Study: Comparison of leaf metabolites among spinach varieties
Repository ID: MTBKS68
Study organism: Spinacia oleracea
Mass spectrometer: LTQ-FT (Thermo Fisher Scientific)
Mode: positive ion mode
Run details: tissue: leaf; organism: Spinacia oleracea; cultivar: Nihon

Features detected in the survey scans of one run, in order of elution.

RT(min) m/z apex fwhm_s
23.80 979.446 3.3e4 13
23.80 224.186 2.2e4 77
23.84 527.076 3.7e4 28
23.84 376.033 2.8e4 32
23.84 697.111 2.7e4 23
23.84 250.552 1.5e4 34
23.87 378.026 1.6e4 175
23.87 391.284 1.3e4 48
23.87 143.118 9.3e3 14
23.93 339.071 2.9e4 22
23.93 1370.220 5.5e3 16
23.96 198.185 1.4e4 42
23.96 1032.254 1.2e4 17
23.96 715.055 5.1e3 17
24.00 356.097 3.3e4 28
24.00 1053.144 2.3e4 22
24.00 1353.262 1.6e4 16
24.00 206.081 1.2e4 19
24.04 823.172 3.1e4 14
24.04 731.054 1.3e4 26
24.04 1069.119 9.6e3 10
24.07 947.345 4.9e4 30
24.07 324.207 7.9e3 16
24.11 379.038 3.2e4 16
24.11 699.104 1.9e4 28
24.16 236.184 3.2e4 37
24.16 459.071 2.5e4 18
24.16 247.108 2.1e4 9
24.16 653.635 1.5e4 14
24.16 464.050 1.5e4 16
24.16 475.043 1.0e4 12
24.16 188.019 7.1e3 16
24.16 947.294 5.6e3 16
24.20 376.029 2.1e4 157
24.20 810.377 1.4e4 18
24.23 378.030 2.1e4 35
24.23 1149.496 1.9e4 13
24.27 614.265 4.6e4 8
24.27 811.418 4.3e4 13
24.27 469.353 2.0e4 8
24.27 825.390 1.6e4 10
24.27 610.211 1.1e4 10
24.33 142.097 3.4e4 42
24.33 810.880 9.4e3 18
24.38 394.313 2.3e4 10
24.40 1495.717 3.3e4 12
24.40 523.077 3.3e4 10
24.40 249.206 2.5e4 15
24.43 142.097 3.6e4 13
24.46 522.608 1.8e4 14
24.46 525.124 1.5e4 13
24.49 262.052 1.6e4 17
24.49 394.323 1.5e4 31
24.52 381.035 1.4e4 57
24.52 394.328 1.1e4 19
24.54 1131.381 2.5e4 22
24.54 1071.970 1.5e4 19
24.61 567.134 1.7e4 7
24.61 143.118 1.1e4 55
24.64 266.232 4.1e4 7
24.64 363.084 2.1e4 22
24.67 198.185 1.0e4 40
24.70 810.399 2.1e4 14
24.72 451.163 3.7e4 7
24.72 677.281 3.4e4 17
24.72 1105.541 3.1e4 7
24.72 469.353 2.3e4 37
24.72 810.378 1.8e4 36
24.72 609.264 1.5e4 22
24.72 188.019 7.6e3 40
24.75 468.189 3.0e4 10
24.75 666.260 2.7e4 9
24.75 649.233 2.1e4 8
24.78 611.287 2.1e4 44
24.83 142.097 2.5e4 9
24.85 811.918 2.3e4 26
24.88 679.248 3.2e4 8
24.88 609.263 1.9e4 6
24.88 143.118 1.2e4 22
24.90 142.097 3.6e4 8
24.90 339.652 3.5e4 11
24.90 1017.362 3.0e4 8
24.90 380.141 2.5e4 8
24.90 612.207 1.8e4 52
24.90 695.293 1.5e4 9
24.90 226.433 1.1e4 6
24.93 339.644 4.5e4 9
24.93 236.184 3.4e4 23
24.93 339.655 2.9e4 11
24.93 690.784 2.2e4 6
24.93 1149.558 2.1e4 8
24.93 1201.399 1.3e4 10
24.93 696.297 1.2e4 8
24.95 470.357 1.4e4 26
24.95 679.345 1.4e4 6
24.98 142.098 3.2e4 9
24.98 509.128 2.1e4 6
24.98 717.253 1.7e4 6
24.98 810.880 1.3e4 44
24.98 811.390 5.7e3 11
25.01 692.365 4.9e4 9
25.01 809.395 2.5e4 14
25.01 810.434 9.6e3 15
25.05 1133.499 2.5e4 12
25.05 1150.526 2.2e4 12
25.05 607.264 7.8e3 15
25.11 1147.478 4.9e4 14
25.11 823.374 4.1e4 8
25.11 224.185 1.6e4 18
25.11 679.261 9.6e3 6
25.11 377.037 7.7e3 17
25.13 1164.506 2.7e4 11
25.13 679.369 2.5e4 6
25.13 693.276 2.4e4 8
25.16 1115.386 1.3e4 6
25.19 610.211 1.2e4 64
25.24 236.184 3.5e4 16
25.28 143.118 1.0e4 34
25.31 266.232 4.2e4 25
25.31 142.097 4.1e4 33
25.31 1111.188 3.7e4 8
25.31 536.623 1.8e4 8
25.34 1090.268 4.3e4 10
25.34 179.043 4.0e4 7
25.34 1078.473 2.2e4 9
25.34 347.076 2.0e4 13
25.37 268.557 4.5e4 13
25.37 1495.718 2.1e4 75
25.37 621.076 1.6e4 16
25.43 236.184 3.6e4 15
25.43 693.276 2.0e4 10
25.43 391.284 1.2e4 41
25.46 376.034 3.8e4 23
25.46 810.879 1.5e4 56
25.46 809.395 1.5e4 17
25.51 609.264 1.7e4 42
25.54 382.028 1.3e4 15
25.56 595.129 4.9e4 7
25.56 377.041 4.2e4 17
25.65 469.353 2.5e4 54
25.65 1119.724 2.4e4 116
25.65 679.296 1.2e4 13
25.68 810.899 1.9e4 22
25.73 142.097 3.5e4 20
25.76 266.232 5.2e4 9
25.76 811.919 2.1e4 58
25.76 810.934 8.3e3 50
25.78 553.261 1.1e4 18
25.78 143.118 7.7e3 23
25.78 188.020 6.0e3 13
25.84 692.365 3.8e4 7
25.84 810.433 9.1e3 8
25.84 537.108 6.8e3 27
25.87 540.946 4.5e4 58
25.90 718.287 4.1e4 8
25.90 1397.618 3.7e4 7
25.90 503.336 1.6e4 11
25.90 249.206 1.6e4 12
25.90 304.641 9.9e3 35
25.94 266.232 4.5e4 18
25.94 236.184 3.7e4 16
25.94 1119.520 2.5e4 9
25.94 679.368 2.5e4 13
25.94 347.076 2.0e4 25
25.94 609.264 1.8e4 46
25.94 812.416 1.4e4 10
25.94 1123.677 1.0e4 26
25.94 1120.726 9.6e3 20
25.98 239.212 7.9e3 38
26.01 142.097 2.9e4 20
26.04 347.076 1.6e4 14
26.04 143.118 1.2e4 27
26.04 382.029 8.6e3 25
26.08 763.281 2.6e4 9
26.11 280.248 7.8e3 38
26.16 236.184 3.2e4 11
26.16 379.038 2.6e4 16
26.16 810.399 2.0e4 15
26.16 818.412 8.8e3 20
26.20 142.098 2.7e4 11
26.23 249.206 1.9e4 28
26.23 188.019 1.0e4 32
26.23 378.042 6.6e3 24
26.27 1263.562 2.1e4 14
26.27 361.091 1.4e4 32
26.30 811.380 1.0e4 32
26.39 652.266 3.2e4 10
26.43 653.134 4.7e4 10
26.43 672.780 4.3e4 12
26.43 142.097 3.6e4 18
26.43 379.038 2.4e4 12
26.47 957.468 3.4e4 14
26.47 612.208 1.9e4 84
26.51 236.183 3.5e4 10
26.51 207.159 2.6e4 12
26.54 987.479 4.0e4 10
26.54 607.260 2.6e4 12
26.60 142.097 3.6e4 12
26.60 1088.438 1.2e4 28
26.60 143.118 1.2e4 40
